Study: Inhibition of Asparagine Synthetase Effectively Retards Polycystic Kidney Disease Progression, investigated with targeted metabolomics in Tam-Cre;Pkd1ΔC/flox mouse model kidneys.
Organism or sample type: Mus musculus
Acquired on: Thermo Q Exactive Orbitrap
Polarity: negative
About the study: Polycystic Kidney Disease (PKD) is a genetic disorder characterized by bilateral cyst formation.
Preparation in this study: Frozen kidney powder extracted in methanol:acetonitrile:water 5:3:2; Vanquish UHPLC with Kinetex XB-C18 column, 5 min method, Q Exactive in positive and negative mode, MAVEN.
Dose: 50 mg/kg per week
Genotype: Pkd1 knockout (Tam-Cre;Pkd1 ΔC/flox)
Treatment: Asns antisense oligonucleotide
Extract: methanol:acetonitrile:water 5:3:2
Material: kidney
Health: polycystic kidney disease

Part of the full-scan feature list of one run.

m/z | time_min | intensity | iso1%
115.076 | 1.82 | 3.0e5 | -
173.118 | 1.82 | 2.7e5 | -
401.218 | 1.82 | 2.0e5 | -
281.143 | 1.82 | 1.6e5 | -
519.149 | 1.82 | 1.6e5 | -
496.274 | 1.82 | 1.3e5 | -
101.061 | 1.82 | 1.0e5 | -
187.098 | 1.82 | 7.7e4 | -
287.114 | 1.82 | 6.4e4 | -
145.051 | 1.82 | 6.3e4 | -
184.002 | 1.82 | 5.5e4 | -
185.118 | 1.82 | 4.3e5 | 15
187.134 | 1.82 | 3.9e5 | 15
74.025 | 1.82 | 3.9e5 | -
229.145 | 1.82 | 3.7e5 | 13
444.815 | 1.82 | 2.8e5 | -
562.751 | 1.82 | 2.0e5 | -
393.177 | 1.82 | 2.0e5 | -
542.742 | 1.82 | 1.5e5 | -
279.127 | 1.82 | 1.3e5 | -
157.069 | 1.82 | 1.2e5 | -
379.161 | 1.82 | 1.0e5 | -
240.160 | 1.82 | 9.5e4 | -
289.129 | 1.82 | 9.2e4 | -
243.124 | 1.82 | 8.7e4 | -
256.086 | 1.82 | 6.9e4 | -
131.035 | 1.82 | 6.7e4 | -
195.066 | 1.82 | 6.6e4 | -
285.134 | 1.82 | 6.6e4 | -
446.813 | 1.82 | 6.4e4 | -
235.101 | 1.82 | 6.3e4 | -
227.041 | 1.82 | 6.2e4 | -
82.041 | 1.82 | 6.1e4 | -
289.166 | 1.82 | 6.0e4 | -
245.103 | 1.82 | 5.9e4 | -
396.151 | 1.82 | 5.9e4 | -
569.333 | 1.83 | 6.5e5 | 29
431.229 | 1.83 | 5.9e5 | 17
476.796 | 1.83 | 5.4e5 | -
503.815 | 1.83 | 4.8e5 | -
509.808 | 1.83 | 4.6e5 | -
371.207 | 1.83 | 4.5e5 | 23
498.290 | 1.83 | 3.4e5 | 31
298.156 | 1.83 | 2.7e5 | -
331.140 | 1.83 | 2.4e5 | -
442.817 | 1.83 | 2.3e5 | -
560.753 | 1.83 | 2.1e5 | -
484.786 | 1.83 | 1.9e5 | -
544.740 | 1.83 | 1.8e5 | -
241.145 | 1.83 | 1.7e5 | -
87.009 | 1.83 | 1.4e5 | -
301.121 | 1.83 | 1.0e5 | -
664.891 | 1.83 | 9.6e4 | -
235.137 | 1.83 | 9.6e4 | -
209.085 | 1.83 | 9.2e4 | -
303.145 | 1.83 | 9.0e4 | -
259.119 | 1.83 | 8.3e4 | -
283.119 | 1.83 | 8.2e4 | -
285.126 | 1.83 | 7.2e4 | -
259.155 | 1.83 | 7.0e4 | -
297.171 | 1.83 | 6.9e4 | -
84.046 | 1.83 | 6.8e4 | -
377.182 | 1.83 | 6.2e4 | -
113.024 | 1.83 | 5.8e4 | -
291.164 | 1.83 | 5.6e4 | -
207.106 | 1.83 | 6.7e5 | -
380.051 | 1.83 | 1.7e5 | -
185.082 | 1.83 | 1.6e5 | -
329.161 | 1.83 | 1.5e5 | -
262.096 | 1.83 | 1.5e5 | -
93.001 | 1.83 | 1.1e5 | -
269.085 | 1.83 | 9.6e4 | -
345.155 | 1.83 | 9.5e4 | -
223.101 | 1.83 | 9.5e4 | -
641.091 | 1.83 | 8.6e4 | -
375.166 | 1.83 | 7.9e4 | -
160.038 | 1.83 | 6.9e4 | -
114.056 | 1.83 | 6.8e4 | -
391.198 | 1.83 | 6.4e4 | -
216.106 | 1.83 | 5.6e4 | -
252.161 | 1.83 | 5.5e4 | -
247.137 | 1.83 | 5.5e4 | -
126.965 | 1.83 | 5.5e5 | -
160.936 | 1.83 | 4.8e5 | -
257.176 | 1.83 | 3.4e5 | -
175.080 | 1.83 | 2.3e5 | -
513.665 | 1.83 | 2.3e5 | 45
525.665 | 1.83 | 2.1e5 | 58
537.665 | 1.83 | 2.0e5 | -
271.119 | 1.83 | 1.2e5 | -
335.060 | 1.83 | 1.2e5 | -
355.029 | 1.83 | 8.3e4 | -
389.182 | 1.83 | 6.5e4 | -
351.185 | 1.83 | 6.3e4 | -
177.095 | 1.83 | 5.7e4 | -
355.019 | 1.83 | 5.6e4 | -
89.024 | 1.84 | 2.5e5 | -
239.069 | 1.84 | 1.4e5 | -
317.124 | 1.84 | 1.3e5 | -
330.134 | 1.84 | 1.3e5 | -
